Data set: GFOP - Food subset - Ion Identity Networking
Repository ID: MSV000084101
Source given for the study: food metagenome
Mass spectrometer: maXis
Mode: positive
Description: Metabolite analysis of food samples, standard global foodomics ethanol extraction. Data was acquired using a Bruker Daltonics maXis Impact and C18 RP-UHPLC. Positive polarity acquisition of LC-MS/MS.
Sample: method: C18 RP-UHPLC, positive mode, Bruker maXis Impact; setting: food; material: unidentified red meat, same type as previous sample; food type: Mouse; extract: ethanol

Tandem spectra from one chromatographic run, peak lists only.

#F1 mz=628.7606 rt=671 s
(628.763 100), (467.304 5), (190.899 7)

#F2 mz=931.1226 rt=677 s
(931.123 100), (928.626 3), (928.143 5), (823.527 2), (765.506 5), (707.457 3), (649.418 2), (591.369 4), (533.332 4), (475.288 3),
(417.250 3), (305.981 4), (87.046 4)

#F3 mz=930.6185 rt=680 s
(930.617 100), (928.142 6), (707.456 5), (649.414 4), (591.374 3)

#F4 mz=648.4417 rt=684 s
(648.438 100), (447.281 5), (337.100 15), (157.101 4)

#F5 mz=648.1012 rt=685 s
(648.104 100), (632.411 3), (563.386 5), (496.336 3), (389.257 3), (380.248 3), (337.104 5), (184.889 4), (135.003 6)

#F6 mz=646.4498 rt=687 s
(632.758 58), (632.092 66), (563.380 69), (533.333 47), (452.790 42), (417.251 49), (409.259 47), (337.105 100), (308.129 65), (203.050 44)

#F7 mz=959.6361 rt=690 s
(959.637 100), (957.656 7), (957.178 7), (881.579 5), (765.494 7), (707.456 5), (649.410 5), (591.373 5), (533.327 5), (475.296 5),
(417.241 5), (200.122 5), (157.124 7)

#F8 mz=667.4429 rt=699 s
(667.445 100), (651.769 6), (135.009 8)

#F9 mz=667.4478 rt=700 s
(667.447 100), (652.115 4), (651.769 9), (651.427 3), (649.416 4), (533.335 3), (438.287 4), (410.267 3), (394.240 3), (175.132 4),
(135.000 5)

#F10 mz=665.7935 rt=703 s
(652.103 52), (651.770 60), (651.433 100), (649.409 62), (510.331 93), (505.332 79), (452.279 77), (447.290 87), (417.238 56), (409.265 70),
(389.254 70), (351.229 58), (226.953 66), (175.130 75), (117.087 52)

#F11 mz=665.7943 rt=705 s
(663.473 41), (652.092 50), (651.776 77), (651.435 100), (649.421 83), (591.379 45), (481.812 41), (452.282 43), (447.294 57), (417.241 43),
(409.767 39), (409.264 45), (389.251 51), (301.169 53), (186.123 44), (158.965 74), (135.002 66), (117.090 59)

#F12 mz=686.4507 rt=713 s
(686.449 100), (684.429 3), (683.422 4), (671.117 5), (670.795 5), (649.434 3), (533.320 4), (481.312 4), (452.303 4), (190.901 3),
(135.004 5)

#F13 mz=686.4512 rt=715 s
(686.451 100), (683.383 3), (671.770 3), (671.455 4), (671.117 5), (670.786 6), (649.418 5), (591.366 4), (568.368 3), (539.352 4),
(533.330 5), (510.324 4), (475.289 3), (423.263 4), (417.241 4), (184.979 3), (163.002 3), (135.002 6)

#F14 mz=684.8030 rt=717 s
(671.781 47), (671.446 53), (671.118 100), (670.775 66), (591.375 64), (539.352 45), (533.330 58), (452.283 78), (417.249 62), (394.746 42),
(365.217 52), (200.117 43), (176.064 56), (135.004 73)

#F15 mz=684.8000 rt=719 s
(671.444 73), (671.123 66), (670.775 56), (654.423 53), (649.415 59), (559.519 60), (533.310 62), (505.337 68), (481.304 62), (452.287 58),
(423.258 59), (417.248 55), (175.131 60), (135.005 100), (132.986 58), (90.973 54)

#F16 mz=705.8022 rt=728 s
(705.798 100), (690.469 6), (475.288 4), (423.270 5), (135.004 6)

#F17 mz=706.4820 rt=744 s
(706.487 100), (690.477 5), (135.002 6)

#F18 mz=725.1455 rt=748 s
(725.147 100), (722.481 5), (710.137 7), (709.816 6), (709.479 14), (706.829 6), (706.164 6), (685.438 12), (481.806 6), (475.293 7),
(452.293 6), (135.002 6)

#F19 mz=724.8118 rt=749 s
(724.812 100), (709.805 9), (706.145 6), (686.445 6), (685.446 12), (452.287 7), (423.264 6), (158.965 7), (135.004 14)

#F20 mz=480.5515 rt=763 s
(480.552 100), (478.535 5), (135.001 14)

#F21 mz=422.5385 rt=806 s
(415.971 36), (413.972 31), (149.011 100), (131.000 47)
